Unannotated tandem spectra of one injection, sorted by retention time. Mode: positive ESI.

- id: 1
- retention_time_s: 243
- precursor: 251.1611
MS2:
81.0717 : 414;
133.0284 : 370;
146.0987 : 422;
164.9179 : 385;
165.1298 : 370;
192.9944 : 363;
205.0806 : 385;
210.1245 : 459;
233.1261 : 377;
251.1587 : 999
$$$$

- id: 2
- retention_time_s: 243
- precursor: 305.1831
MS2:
199.0450 : 187;
210.9177 : 183;
213.0827 : 210;
214.0821 : 210;
220.9630 : 210;
243.1755 : 248;
245.1515 : 999;
247.0909 : 187;
254.1939 : 195;
282.8765 : 195
$$$$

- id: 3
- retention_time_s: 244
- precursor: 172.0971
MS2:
84.9602 : 656;
87.0434 : 624;
89.9437 : 702;
117.0001 : 874;
125.9621 : 671;
130.0826 : 749;
148.9938 : 734;
153.1253 : 937;
155.0995 : 874;
172.0943 : 999
$$$$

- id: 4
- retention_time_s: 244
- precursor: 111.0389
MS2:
79.0175 : 881;
87.0028 : 999;
87.9209 : 313;
88.0216 : 411;
91.0234 : 320;
96.0096 : 777;
97.0287 : 692;
99.0115 : 685;
107.0360 : 333;
111.0421 : 496
$$$$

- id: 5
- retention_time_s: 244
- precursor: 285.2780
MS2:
87.0489 : 331;
117.0947 : 439;
123.1114 : 344;
125.0934 : 407;
169.1259 : 395;
182.0200 : 305;
197.1144 : 356;
241.1276 : 337;
266.1258 : 566;
285.2776 : 999
$$$$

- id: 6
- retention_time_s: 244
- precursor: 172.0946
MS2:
80.9429 : 519;
89.9437 : 999;
114.0940 : 700;
125.0934 : 519;
130.9660 : 649;
134.0115 : 934;
137.0222 : 830;
139.0541 : 597;
149.9440 : 804;
172.0971 : 688
$$$$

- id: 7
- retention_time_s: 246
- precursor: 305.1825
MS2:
129.0687 : 320;
165.0938 : 305;
181.9475 : 270;
213.0824 : 270;
217.1409 : 345;
229.1245 : 355;
245.1522 : 999;
246.1519 : 310;
247.1250 : 325;
288.2003 : 295
$$$$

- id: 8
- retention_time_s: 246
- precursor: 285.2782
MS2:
89.0578 : 390;
102.0604 : 331;
129.0935 : 353;
150.0340 : 353;
159.1259 : 283;
249.0882 : 289;
249.1824 : 289;
273.7038 : 470;
283.1938 : 310;
285.2758 : 999
$$$$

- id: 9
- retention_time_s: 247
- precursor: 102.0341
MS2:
79.0160 : 799;
84.9620 : 380;
88.0222 : 999;
90.9873 : 160;
92.0942 : 133;
97.0282 : 573
$$$$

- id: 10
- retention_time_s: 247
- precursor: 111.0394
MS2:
79.0192 : 460;
87.0025 : 349;
88.0242 : 999;
93.0276 : 412;
94.8851 : 174;
97.0286 : 460;
99.0107 : 523;
105.1399 : 222;
111.0358 : 325
$$$$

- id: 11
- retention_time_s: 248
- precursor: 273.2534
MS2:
89.0560 : 172;
121.0884 : 211;
187.1651 : 189;
195.1184 : 169;
212.1984 : 999;
213.2040 : 163;
232.0831 : 203;
237.8728 : 175;
252.0843 : 203;
273.2570 : 453
$$$$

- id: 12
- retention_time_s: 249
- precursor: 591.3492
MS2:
105.0682 : 412;
189.1338 : 343;
191.0886 : 362;
208.0691 : 356;
219.1141 : 400;
278.1877 : 999;
367.9128 : 406;
393.0871 : 387;
552.1550 : 412;
586.8339 : 381
$$$$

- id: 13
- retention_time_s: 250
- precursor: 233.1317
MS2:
96.0603 : 456;
122.8667 : 377;
157.0590 : 359;
172.0957 : 999;
173.0992 : 456;
189.1146 : 403;
194.0037 : 473;
203.1125 : 666;
218.1026 : 456;
233.1289 : 727
$$$$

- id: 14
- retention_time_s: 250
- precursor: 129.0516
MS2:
97.9910 : 833;
129.0504 : 999
$$$$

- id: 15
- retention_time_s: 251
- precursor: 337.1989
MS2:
217.1469 : 623;
222.9234 : 599;
238.9532 : 729;
273.2208 : 564;
285.0437 : 576;
291.1135 : 611;
309.0772 : 764;
320.9599 : 576;
335.1779 : 670;
337.1980 : 999
$$$$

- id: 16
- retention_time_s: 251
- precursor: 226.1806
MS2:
83.0471 : 395;
136.1231 : 271;
153.1424 : 294;
165.0889 : 395;
171.1016 : 155;
179.1430 : 387;
181.1254 : 472;
199.0364 : 480;
221.0723 : 418;
226.1840 : 999
$$$$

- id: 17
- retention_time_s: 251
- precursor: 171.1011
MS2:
79.0546 : 461;
83.0507 : 419;
89.9229 : 341;
95.0497 : 347;
100.0461 : 329;
109.9596 : 371;
125.1022 : 359;
130.9614 : 311;
135.0767 : 317;
171.0987 : 999
$$$$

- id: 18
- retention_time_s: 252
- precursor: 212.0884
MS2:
109.0983 : 432;
121.0992 : 440;
130.0863 : 813;
134.0897 : 449;
135.0882 : 483;
169.9489 : 533;
171.1066 : 440;
187.9762 : 508;
195.1460 : 449;
212.0923 : 999
$$$$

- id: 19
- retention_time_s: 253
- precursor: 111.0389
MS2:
79.0210 : 282;
87.0025 : 608;
87.1045 : 58;
88.0237 : 999;
90.0096 : 442;
91.9493 : 398;
96.0076 : 500;
97.0286 : 311;
99.0129 : 543;
111.0414 : 796
$$$$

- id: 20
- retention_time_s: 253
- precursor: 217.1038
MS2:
111.1238 : 386;
144.0013 : 245;
152.9997 : 319;
174.9900 : 233;
197.9832 : 233;
201.0072 : 337;
217.1035 : 999
$$$$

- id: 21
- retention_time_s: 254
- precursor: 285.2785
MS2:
101.0569 : 266;
107.0874 : 257;
113.0580 : 284;
117.0871 : 266;
173.1463 : 243;
197.1423 : 266;
202.0740 : 353;
225.2147 : 247;
268.0602 : 280;
285.2769 : 999
$$$$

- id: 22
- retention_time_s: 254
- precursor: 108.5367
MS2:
81.0341 : 189;
87.0068 : 373;
87.0526 : 249;
89.5087 : 356;
97.5291 : 223;
98.5113 : 999
$$$$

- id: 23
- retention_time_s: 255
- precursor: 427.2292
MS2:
142.1467 : 337;
182.1032 : 319;
227.1550 : 319;
239.1284 : 368;
280.1347 : 454;
315.2411 : 325;
331.0238 : 368;
385.1191 : 423;
386.7789 : 337;
427.2324 : 999
$$$$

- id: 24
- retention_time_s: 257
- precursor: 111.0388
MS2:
79.0175 : 405;
84.9583 : 293;
87.0136 : 489;
88.0221 : 866;
96.0098 : 496;
97.0281 : 510;
99.0124 : 999;
106.0347 : 573;
109.0298 : 280;
111.0421 : 419
$$$$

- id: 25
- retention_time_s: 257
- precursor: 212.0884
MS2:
78.8780 : 422;
95.0924 : 429;
121.1058 : 540;
130.0865 : 999;
151.0707 : 377;
176.0302 : 466;
177.1292 : 407;
189.9849 : 644;
193.0053 : 488;
195.1380 : 414
$$$$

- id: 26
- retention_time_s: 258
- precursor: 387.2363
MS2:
95.0885 : 860;
97.0663 : 777;
140.1368 : 916;
177.9609 : 916;
193.1296 : 902;
212.0868 : 777;
219.0963 : 999;
228.0697 : 971;
233.0652 : 805;
329.0879 : 805
$$$$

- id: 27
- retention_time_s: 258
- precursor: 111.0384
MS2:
74.9727 : 185;
79.0167 : 323;
87.0039 : 999;
88.0208 : 641;
90.0115 : 233;
91.0025 : 228;
96.0139 : 276;
98.0145 : 228;
99.0118 : 310;
100.0314 : 538
$$$$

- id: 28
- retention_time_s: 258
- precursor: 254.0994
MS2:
83.0833 : 462;
87.0470 : 403;
97.9889 : 479;
113.0199 : 386;
134.9589 : 378;
172.0936 : 999;
180.0593 : 504;
195.0044 : 613;
209.0824 : 411;
254.0981 : 865
$$$$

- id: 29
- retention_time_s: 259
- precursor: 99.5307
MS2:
79.0157 : 122;
80.9875 : 313;
88.0216 : 442;
91.0271 : 130;
92.0523 : 46;
97.0296 : 999
$$$$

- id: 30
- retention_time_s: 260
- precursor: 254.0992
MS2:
133.1039 : 471;
172.0934 : 999;
173.1013 : 400;
193.9039 : 492;
195.0932 : 599;
197.1254 : 385;
214.1231 : 385;
234.9566 : 435;
236.1221 : 407;
254.0971 : 970
$$$$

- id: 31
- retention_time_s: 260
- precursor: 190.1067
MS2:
109.0983 : 603;
119.0498 : 782;
130.0886 : 792;
131.9277 : 349;
135.0929 : 481;
143.9988 : 405;
145.0959 : 575;
148.1166 : 405;
171.1197 : 452;
190.1073 : 999
$$$$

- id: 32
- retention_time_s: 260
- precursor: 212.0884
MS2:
97.1132 : 529;
130.0878 : 580;
135.1207 : 444;
158.0245 : 401;
167.1127 : 427;
169.9515 : 410;
189.0188 : 495;
193.0467 : 512;
195.1301 : 504;
212.0886 : 999
$$$$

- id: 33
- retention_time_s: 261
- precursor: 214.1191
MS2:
85.0628 : 441;
87.0415 : 433;
143.8749 : 191;
155.0697 : 333;
169.1491 : 358;
174.9558 : 466;
181.1173 : 350;
194.9447 : 441;
196.1304 : 433;
214.1152 : 999
$$$$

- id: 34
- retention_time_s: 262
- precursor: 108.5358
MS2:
86.0060 : 999;
87.0081 : 654;
88.0253 : 765;
89.9636 : 666;
96.0096 : 740;
98.0146 : 752;
98.8528 : 210
$$$$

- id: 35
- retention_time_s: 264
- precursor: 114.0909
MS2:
113.0706 : 110;
114.0239 : 112;
114.0663 : 72;
114.0905 : 999
$$$$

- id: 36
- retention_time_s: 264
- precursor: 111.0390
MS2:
79.0201 : 999;
87.0030 : 417;
88.0230 : 889;
96.0096 : 429;
97.0291 : 276;
97.9890 : 386;
99.0120 : 417;
100.1078 : 282;
100.1282 : 331;
109.0381 : 386
$$$$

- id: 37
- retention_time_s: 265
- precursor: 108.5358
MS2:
86.0041 : 838;
87.0025 : 999;
90.9456 : 838;
93.0525 : 529;
98.0106 : 838;
99.9607 : 543
$$$$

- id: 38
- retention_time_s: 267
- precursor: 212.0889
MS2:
97.0977 : 474;
103.0793 : 474;
107.0731 : 474;
121.0687 : 620;
125.1313 : 456;
130.0849 : 508;
133.0858 : 456;
195.1325 : 517;
198.1093 : 551;
212.0884 : 999
$$$$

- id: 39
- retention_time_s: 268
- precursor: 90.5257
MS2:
87.0044 : 315;
87.9116 : 325;
88.0235 : 999
$$$$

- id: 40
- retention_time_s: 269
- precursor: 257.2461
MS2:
97.0995 : 842;
117.0899 : 870;
124.1192 : 770;
125.0556 : 870;
125.0934 : 813;
141.0089 : 885;
192.1391 : 913;
212.2071 : 999;
239.9405 : 899;
240.1653 : 928
$$$$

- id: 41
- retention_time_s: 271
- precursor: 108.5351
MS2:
87.0044 : 687;
89.0091 : 568;
96.0096 : 559;
97.0271 : 504;
98.0119 : 999;
98.8824 : 211
$$$$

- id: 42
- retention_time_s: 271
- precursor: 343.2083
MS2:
104.0705 : 446;
153.0907 : 471;
209.1199 : 446;
251.1382 : 388;
283.1873 : 471;
325.1940 : 487;
325.3051 : 396;
326.0154 : 421;
341.2725 : 396;
343.2060 : 999
$$$$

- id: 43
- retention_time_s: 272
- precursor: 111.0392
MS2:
74.9762 : 302;
79.0169 : 370;
87.0064 : 468;
88.0229 : 411;
91.0272 : 323;
97.0311 : 671;
97.9890 : 255;
99.0123 : 999;
100.0104 : 270;
106.0286 : 395
$$$$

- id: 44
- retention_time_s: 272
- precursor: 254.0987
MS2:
84.9034 : 335;
140.1487 : 385;
151.1123 : 305;
169.9931 : 260;
172.0943 : 999;
186.1141 : 355;
219.2230 : 300;
237.1835 : 350;
249.1544 : 320;
254.0998 : 939
$$$$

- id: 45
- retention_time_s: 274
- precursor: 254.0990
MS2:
101.0589 : 338;
115.0579 : 443;
130.1166 : 458;
140.0828 : 443;
172.0934 : 743;
205.1091 : 421;
214.1897 : 428;
226.1107 : 436;
235.0819 : 353;
254.0964 : 999
$$$$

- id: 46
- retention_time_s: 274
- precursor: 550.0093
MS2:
114.9620 : 507;
133.0835 : 531;
151.9860 : 445;
199.0954 : 429;
309.1647 : 562;
413.9017 : 468;
423.2108 : 554;
470.9860 : 468;
526.9899 : 999;
548.3082 : 507
$$$$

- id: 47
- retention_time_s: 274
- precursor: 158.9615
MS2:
114.0049 : 328;
117.9328 : 656;
123.0828 : 703;
125.9576 : 265;
131.0002 : 796;
141.9605 : 999
$$$$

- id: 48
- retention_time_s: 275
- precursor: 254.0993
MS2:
87.0452 : 177;
89.0447 : 166;
160.0853 : 170;
172.0945 : 999;
173.0995 : 214;
183.0970 : 163;
208.0805 : 204;
224.1509 : 204;
231.0484 : 166;
254.0964 : 289
$$$$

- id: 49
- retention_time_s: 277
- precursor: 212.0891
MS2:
97.1015 : 521;
130.9978 : 513;
131.9209 : 504;
133.9838 : 530;
151.0780 : 583;
168.0701 : 610;
175.1188 : 663;
190.0807 : 477;
195.1342 : 504;
212.0863 : 999
$$$$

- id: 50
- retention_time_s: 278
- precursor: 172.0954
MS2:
83.0834 : 567;
114.0897 : 424;
130.9091 : 456;
130.9660 : 416;
137.0920 : 512;
149.0835 : 567;
149.9440 : 448;
150.9803 : 503;
155.1054 : 999;
155.1341 : 519
$$$$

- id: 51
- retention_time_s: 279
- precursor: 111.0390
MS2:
87.0007 : 246;
88.0216 : 415;
96.0084 : 999;
99.0155 : 387;
108.0172 : 373
$$$$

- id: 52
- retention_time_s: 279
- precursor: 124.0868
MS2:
82.0196 : 263;
100.0343 : 288;
124.0883 : 999
$$$$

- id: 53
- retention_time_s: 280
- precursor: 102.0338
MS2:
79.0176 : 843;
84.9584 : 584;
84.9712 : 726;
88.0233 : 882;
88.0776 : 169;
92.0219 : 169;
97.0311 : 999
$$$$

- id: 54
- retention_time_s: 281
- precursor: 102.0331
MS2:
79.0016 : 191;
79.0178 : 600;
84.9601 : 354;
88.0238 : 999;
90.9760 : 95;
100.0382 : 365
$$$$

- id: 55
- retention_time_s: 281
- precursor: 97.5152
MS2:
89.5030 : 999
$$$$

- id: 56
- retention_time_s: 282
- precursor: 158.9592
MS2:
95.0827 : 999;
97.9653 : 649;
112.1256 : 911;
112.9692 : 964;
113.9644 : 929;
114.0897 : 824;
115.0450 : 929;
117.0817 : 894;
141.9632 : 982;
149.9780 : 894
$$$$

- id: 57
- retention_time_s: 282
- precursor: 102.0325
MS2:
79.0189 : 786;
88.0216 : 999;
91.0252 : 662;
95.0304 : 741;
97.0260 : 662;
100.0283 : 123
$$$$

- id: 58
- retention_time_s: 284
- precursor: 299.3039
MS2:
109.1030 : 310;
147.1191 : 236;
183.1750 : 327;
208.9646 : 257;
239.2266 : 240;
240.2312 : 999;
241.2380 : 541;
242.2400 : 244;
281.1470 : 249;
299.3052 : 628
$$$$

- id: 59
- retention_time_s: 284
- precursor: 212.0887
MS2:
97.0995 : 434;
137.0919 : 410;
154.9286 : 321;
185.0956 : 333;
191.1234 : 416;
191.1676 : 333;
195.1182 : 392;
200.1300 : 999;
201.1301 : 387;
209.1666 : 380
$$$$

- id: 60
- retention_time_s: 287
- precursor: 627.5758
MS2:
123.0784 : 244;
127.1092 : 240;
221.1299 : 275;
240.2314 : 999;
319.8569 : 253;
325.0937 : 236;
343.2893 : 506;
344.3129 : 288;
365.2741 : 680;
462.1277 : 275
$$$$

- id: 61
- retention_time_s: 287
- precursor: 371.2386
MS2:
136.1185 : 244;
137.1362 : 234;
161.1460 : 170;
165.1298 : 241;
186.0490 : 194;
240.2250 : 177;
277.1681 : 224;
337.1973 : 167;
343.2951 : 224;
371.2376 : 999
$$$$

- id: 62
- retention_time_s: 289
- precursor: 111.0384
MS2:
79.0183 : 670;
88.0224 : 999;
96.0097 : 636;
97.0281 : 818;
99.0121 : 738;
100.0144 : 272;
101.1348 : 114;
111.0422 : 783
$$$$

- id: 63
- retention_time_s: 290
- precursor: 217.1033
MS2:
117.9330 : 428;
124.0794 : 363;
134.9798 : 344;
145.0840 : 240;
158.0759 : 324;
178.9994 : 162;
217.1034 : 999
$$$$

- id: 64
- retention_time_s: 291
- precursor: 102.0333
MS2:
79.0184 : 999;
84.9583 : 210;
88.0217 : 574;
92.0371 : 75;
97.0277 : 425;
99.8991 : 75;
100.0303 : 331
$$$$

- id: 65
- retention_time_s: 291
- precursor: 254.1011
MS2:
109.1046 : 433;
157.0290 : 333;
172.0948 : 999;
173.1007 : 673;
176.1199 : 313;
187.0372 : 413;
195.0738 : 300;
233.0197 : 426;
241.0719 : 400;
254.0995 : 952
$$$$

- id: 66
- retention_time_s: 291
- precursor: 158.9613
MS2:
97.9693 : 777;
98.0657 : 721;
105.9548 : 791;
113.9666 : 999;
140.0262 : 638
$$$$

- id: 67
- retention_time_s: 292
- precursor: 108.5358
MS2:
96.0135 : 765;
98.5119 : 999
$$$$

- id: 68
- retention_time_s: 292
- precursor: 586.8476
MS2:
89.0622 : 536;
127.1124 : 500;
133.0880 : 492;
138.1250 : 507;
145.0840 : 536;
171.1379 : 999;
177.0551 : 419;
445.1501 : 455;
552.8651 : 639;
586.8389 : 646
$$$$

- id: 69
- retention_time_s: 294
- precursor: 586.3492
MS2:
133.0844 : 635;
171.1366 : 999;
172.1397 : 597;
267.1303 : 396;
303.2166 : 369;
445.3012 : 386;
575.3268 : 565;
583.3181 : 445;
583.8331 : 565;
584.3469 : 429
$$$$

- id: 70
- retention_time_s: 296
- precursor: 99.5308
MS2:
79.0211 : 366;
88.0209 : 999;
90.9476 : 397;
97.0296 : 519
$$$$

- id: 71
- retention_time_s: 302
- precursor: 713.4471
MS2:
133.0848 : 230;
171.1381 : 999;
172.1386 : 208;
437.2392 : 102;
569.3051 : 101;
704.9346 : 294;
705.4332 : 200;
705.9324 : 149;
707.4120 : 234;
707.9084 : 171
$$$$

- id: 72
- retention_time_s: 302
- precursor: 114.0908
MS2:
97.0683 : 195;
114.0918 : 999
$$$$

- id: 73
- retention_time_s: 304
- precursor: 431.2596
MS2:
97.0996 : 42;
133.0629 : 107;
221.1462 : 45;
240.1316 : 51;
272.1736 : 52;
313.1375 : 45;
328.1618 : 44;
376.2604 : 54;
383.3695 : 47;
431.2606 : 999
$$$$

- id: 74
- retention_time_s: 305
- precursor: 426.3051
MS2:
145.0481 : 80;
171.1379 : 999;
172.1416 : 143;
239.0853 : 68;
259.1877 : 72;
327.1471 : 77;
409.2802 : 199;
410.2823 : 88;
424.2444 : 67;
426.3079 : 118
$$$$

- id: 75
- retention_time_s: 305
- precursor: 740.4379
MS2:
89.0147 : 191;
171.1372 : 999;
172.1364 : 337;
177.1127 : 203;
283.1773 : 245;
327.2514 : 191;
564.3383 : 188;
564.8579 : 188;
664.0594 : 191;
737.9417 : 468
$$$$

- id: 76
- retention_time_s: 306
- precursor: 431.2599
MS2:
133.0637 : 638;
134.0658 : 113;
165.0863 : 111;
249.1387 : 140;
276.2488 : 139;
287.1519 : 144;
297.1351 : 202;
395.2815 : 149;
429.2164 : 153;
431.2614 : 999
$$$$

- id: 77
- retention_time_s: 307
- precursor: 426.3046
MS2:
135.1184 : 179;
158.8854 : 192;
171.1376 : 999;
171.1695 : 217;
237.1191 : 214;
346.3405 : 190;
403.3254 : 176;
409.2926 : 273;
410.2840 : 190;
424.1191 : 165
$$$$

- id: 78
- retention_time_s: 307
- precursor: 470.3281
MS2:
171.1378 : 999;
172.1377 : 389;
213.1001 : 166;
253.1047 : 158;
284.1885 : 175;
327.2155 : 233;
341.9705 : 216;
408.4959 : 166;
453.3068 : 344;
470.3304 : 413
$$$$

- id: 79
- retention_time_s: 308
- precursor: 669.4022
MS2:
101.0588 : 267;
110.0347 : 246;
171.1388 : 999;
175.1189 : 219;
199.1430 : 282;
425.3112 : 189;
441.0994 : 186;
535.1631 : 183;
619.8834 : 192;
669.4061 : 711
$$$$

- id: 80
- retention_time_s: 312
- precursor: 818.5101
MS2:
89.0560 : 127;
127.0756 : 118;
133.0869 : 175;
171.1368 : 999;
172.1429 : 364;
177.1055 : 121;
262.1341 : 120;
303.2115 : 120;
305.1651 : 118;
818.5127 : 605
$$$$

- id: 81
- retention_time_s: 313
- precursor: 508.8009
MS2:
111.0445 : 105;
133.0868 : 88;
171.1367 : 999;
172.1419 : 176;
252.1190 : 123;
318.1704 : 104;
437.2379 : 80;
500.2826 : 111;
500.7886 : 106;
508.8005 : 107
$$$$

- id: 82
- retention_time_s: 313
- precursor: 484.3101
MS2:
127.1127 : 101;
171.1374 : 999;
172.1437 : 206;
226.0538 : 95;
241.1431 : 110;
245.1448 : 115;
326.1987 : 96;
381.2124 : 101;
475.7933 : 99;
478.2677 : 229
$$$$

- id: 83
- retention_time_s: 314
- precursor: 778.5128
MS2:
155.0663 : 166;
171.1361 : 999;
172.1391 : 226;
175.0979 : 181;
215.1674 : 221;
253.1870 : 171;
719.0544 : 166;
762.7487 : 158;
775.4952 : 163;
778.5161 : 886
$$$$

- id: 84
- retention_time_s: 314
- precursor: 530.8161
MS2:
127.1092 : 196;
133.0835 : 172;
171.1373 : 999;
172.1398 : 132;
378.7325 : 125;
459.7633 : 123;
519.0031 : 188;
522.8036 : 162;
528.3303 : 144;
530.8120 : 196
$$$$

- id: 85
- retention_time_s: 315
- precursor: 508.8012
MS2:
165.0761 : 263;
171.1363 : 999;
173.1437 : 207;
204.1252 : 241;
266.1176 : 238;
294.1674 : 222;
317.2173 : 238;
329.9722 : 254;
348.9834 : 229;
506.8161 : 348
$$$$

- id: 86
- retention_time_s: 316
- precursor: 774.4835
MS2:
89.0616 : 234;
121.1059 : 155;
171.1363 : 999;
199.1655 : 234;
339.9699 : 182;
364.8687 : 148;
370.6900 : 150;
721.8235 : 180;
768.7831 : 145;
774.4805 : 374
$$$$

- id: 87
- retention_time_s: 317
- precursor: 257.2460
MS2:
97.1074 : 779;
107.0874 : 794;
121.0993 : 779;
163.1458 : 955;
177.0234 : 764;
188.9752 : 897;
216.0907 : 823;
218.0031 : 750;
239.1690 : 999;
240.9332 : 837
$$$$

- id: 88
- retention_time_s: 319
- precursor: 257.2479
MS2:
85.1032 : 549;
89.0429 : 335;
107.0710 : 392;
169.1493 : 421;
174.0028 : 357;
177.0262 : 407;
239.1562 : 364;
239.1931 : 328;
240.0578 : 421;
257.2503 : 999
$$$$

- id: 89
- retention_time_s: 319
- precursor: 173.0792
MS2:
89.9437 : 579;
108.0875 : 500;
112.9545 : 322;
114.0928 : 388;
115.0964 : 447;
126.9345 : 421;
131.9325 : 315;
148.9781 : 361;
164.9996 : 315;
173.0779 : 999
$$$$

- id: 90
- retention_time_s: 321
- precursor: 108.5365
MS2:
86.0060 : 441;
87.0026 : 999;
88.0254 : 433;
97.0252 : 516;
98.0141 : 833;
101.0229 : 100
$$$$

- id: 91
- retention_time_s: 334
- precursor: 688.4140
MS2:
83.9408 : 439;
89.0560 : 409;
133.0857 : 578;
199.1684 : 999;
200.1684 : 535;
374.6888 : 379;
379.1115 : 385;
643.0409 : 379;
674.0190 : 379;
686.0457 : 421
$$$$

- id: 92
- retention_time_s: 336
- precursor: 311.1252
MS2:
142.9397 : 181;
149.0617 : 165;
173.1096 : 153;
195.1405 : 187;
202.1334 : 200;
243.1165 : 197;
253.2122 : 159;
268.2646 : 621;
309.1227 : 150;
311.1252 : 999
$$$$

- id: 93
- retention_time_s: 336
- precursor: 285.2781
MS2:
97.0971 : 460;
105.0320 : 374;
162.0608 : 431;
167.0717 : 331;
191.1787 : 446;
233.2049 : 345;
240.2304 : 999;
241.2294 : 424;
266.9775 : 331;
285.2817 : 826
$$$$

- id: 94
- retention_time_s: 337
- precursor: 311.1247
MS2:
121.0993 : 286;
142.9369 : 457;
159.1159 : 305;
163.1127 : 268;
203.8781 : 414;
209.1889 : 280;
224.1717 : 256;
268.2684 : 603;
295.2285 : 366;
311.1223 : 999
$$$$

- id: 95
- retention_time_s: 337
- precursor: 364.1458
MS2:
98.9852 : 258;
136.9228 : 334;
154.9339 : 441;
172.9415 : 341;
173.1593 : 217;
195.9606 : 193;
244.8740 : 207;
341.1285 : 999;
359.1329 : 317;
360.1503 : 214
$$$$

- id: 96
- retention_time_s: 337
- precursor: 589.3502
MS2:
111.0421 : 181;
120.9549 : 193;
190.9567 : 380;
208.9665 : 214;
231.1300 : 193;
289.1450 : 999;
290.1399 : 285;
359.1365 : 416;
501.2639 : 175;
587.3500 : 193
$$$$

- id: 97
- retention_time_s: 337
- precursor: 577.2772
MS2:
111.0442 : 103;
120.9571 : 98;
142.9346 : 159;
289.1630 : 102;
311.1265 : 999;
311.8126 : 113;
312.1316 : 152;
339.1895 : 127;
473.3224 : 105;
500.3786 : 95
$$$$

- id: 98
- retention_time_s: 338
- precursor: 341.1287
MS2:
91.0613 : 218;
95.0808 : 231;
136.9276 : 178;
139.8898 : 198;
154.9327 : 718;
225.1549 : 275;
240.2300 : 174;
307.2694 : 201;
323.1180 : 355;
341.1310 : 999
$$$$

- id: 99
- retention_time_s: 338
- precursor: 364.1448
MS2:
136.9204 : 810;
154.9329 : 632;
159.1159 : 321;
197.9944 : 281;
261.1708 : 356;
341.1318 : 884;
342.1441 : 310;
347.9514 : 431;
359.1376 : 999;
360.1282 : 379
$$$$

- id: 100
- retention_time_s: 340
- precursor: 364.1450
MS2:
136.9250 : 405;
190.9551 : 692;
209.1802 : 392;
225.1490 : 418;
280.1513 : 392;
323.1217 : 327;
341.1319 : 999;
343.1440 : 366;
359.1301 : 692;
361.1568 : 313
$$$$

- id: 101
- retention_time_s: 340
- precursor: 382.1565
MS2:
136.9187 : 546;
154.9311 : 565;
172.9411 : 577;
184.8280 : 403;
209.1285 : 434;
291.1914 : 440;
323.1177 : 379;
341.1314 : 999;
364.1419 : 416;
365.2445 : 428
$$$$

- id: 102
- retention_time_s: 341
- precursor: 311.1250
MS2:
125.1023 : 210;
141.9950 : 118;
142.9378 : 194;
157.0814 : 101;
165.0863 : 145;
171.0132 : 112;
277.2236 : 101;
294.2389 : 98;
295.2353 : 101;
311.1235 : 999
$$$$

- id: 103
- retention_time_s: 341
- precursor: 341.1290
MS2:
136.9180 : 346;
154.9286 : 569;
172.9424 : 999;
192.8811 : 368;
240.2383 : 653;
293.2270 : 424;
299.1628 : 586;
325.1869 : 352;
339.2482 : 530;
341.1288 : 474
$$$$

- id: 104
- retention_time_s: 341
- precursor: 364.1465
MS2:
129.0349 : 386;
136.9210 : 372;
172.9446 : 813;
174.9375 : 358;
224.1271 : 407;
261.1758 : 386;
289.1395 : 372;
342.1333 : 462;
359.1396 : 999;
360.1256 : 400
$$$$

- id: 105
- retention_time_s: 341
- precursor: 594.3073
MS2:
156.0715 : 132;
169.1155 : 151;
199.1639 : 137;
253.9752 : 135;
265.1422 : 151;
286.1254 : 158;
309.2205 : 144;
311.1252 : 999;
312.1258 : 144;
329.1372 : 205
$$$$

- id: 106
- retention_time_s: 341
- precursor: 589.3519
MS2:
89.0560 : 169;
120.9566 : 191;
146.1515 : 176;
206.1181 : 186;
289.1427 : 999;
290.1428 : 241;
305.1198 : 162;
331.1648 : 162;
341.1265 : 193;
421.0949 : 188
$$$$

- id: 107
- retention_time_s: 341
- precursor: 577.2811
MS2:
133.1040 : 334;
142.9404 : 434;
239.9529 : 275;
292.1659 : 255;
310.1721 : 247;
311.1256 : 999;
312.1248 : 438;
481.5799 : 302;
486.7325 : 251;
505.9884 : 330
$$$$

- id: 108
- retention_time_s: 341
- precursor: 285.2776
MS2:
89.0598 : 315;
93.0736 : 436;
127.1720 : 309;
149.0617 : 304;
154.1305 : 304;
174.1024 : 287;
178.0750 : 320;
203.1011 : 342;
209.1228 : 370;
285.2818 : 999
$$$$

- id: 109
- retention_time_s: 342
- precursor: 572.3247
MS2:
120.9581 : 252;
123.0783 : 165;
227.1986 : 269;
235.1732 : 193;
277.0920 : 193;
289.1446 : 999;
290.1497 : 280;
305.1059 : 182;
373.2511 : 210;
488.9762 : 185
$$$$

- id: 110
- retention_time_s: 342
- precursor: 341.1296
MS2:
105.0666 : 245;
136.9203 : 228;
215.1070 : 259;
225.1669 : 245;
263.2455 : 272;
282.8896 : 237;
305.1024 : 289;
325.1474 : 272;
325.2191 : 263;
341.1297 : 999
$$$$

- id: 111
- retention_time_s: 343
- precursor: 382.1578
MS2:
115.1112 : 461;
147.0974 : 484;
156.9344 : 461;
172.9449 : 484;
190.9471 : 561;
198.0644 : 561;
231.1361 : 469;
238.0843 : 584;
359.1375 : 999;
382.1603 : 738
$$$$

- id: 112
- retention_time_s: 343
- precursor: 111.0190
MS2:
88.0226 : 999;
91.0272 : 728;
97.0288 : 999;
97.9929 : 876;
99.0268 : 814;
100.0203 : 247
$$$$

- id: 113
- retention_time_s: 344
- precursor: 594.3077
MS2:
99.1138 : 86;
227.1995 : 97;
311.1256 : 999;
312.1268 : 208;
329.1404 : 89;
336.1904 : 81;
375.9905 : 83;
410.2373 : 81;
591.3283 : 99;
591.7076 : 122
$$$$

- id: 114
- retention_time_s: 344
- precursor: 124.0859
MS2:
99.9687 : 195;
124.0857 : 999
$$$$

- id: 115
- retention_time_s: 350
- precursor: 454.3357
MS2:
133.0835 : 100;
155.1465 : 55;
177.1125 : 51;
199.1680 : 999;
199.2032 : 52;
200.1714 : 135;
419.7051 : 51;
437.3081 : 214;
439.3080 : 67;
454.3369 : 192
$$$$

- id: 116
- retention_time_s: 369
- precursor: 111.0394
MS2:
74.9351 : 479;
88.0050 : 398;
89.0018 : 245;
97.0265 : 999;
97.9361 : 581;
100.0106 : 520;
100.0305 : 622;
106.0136 : 662
$$$$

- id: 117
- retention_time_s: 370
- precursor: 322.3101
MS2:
101.0570 : 276;
150.0586 : 258;
212.8566 : 258;
223.0751 : 339;
237.0765 : 270;
261.1311 : 253;
275.1533 : 247;
276.2062 : 339;
280.2282 : 253;
322.3083 : 999
$$$$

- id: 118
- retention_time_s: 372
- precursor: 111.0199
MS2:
88.0067 : 999;
88.0254 : 923;
100.0144 : 969
$$$$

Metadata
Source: Homo sapiens
MS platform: maXis
Sample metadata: method: C18 positive ESI, maXis Q-TOF; treatment: personal products before study; clinical group: healthy; material: skin swab, Arm; time: week 0
Dataset: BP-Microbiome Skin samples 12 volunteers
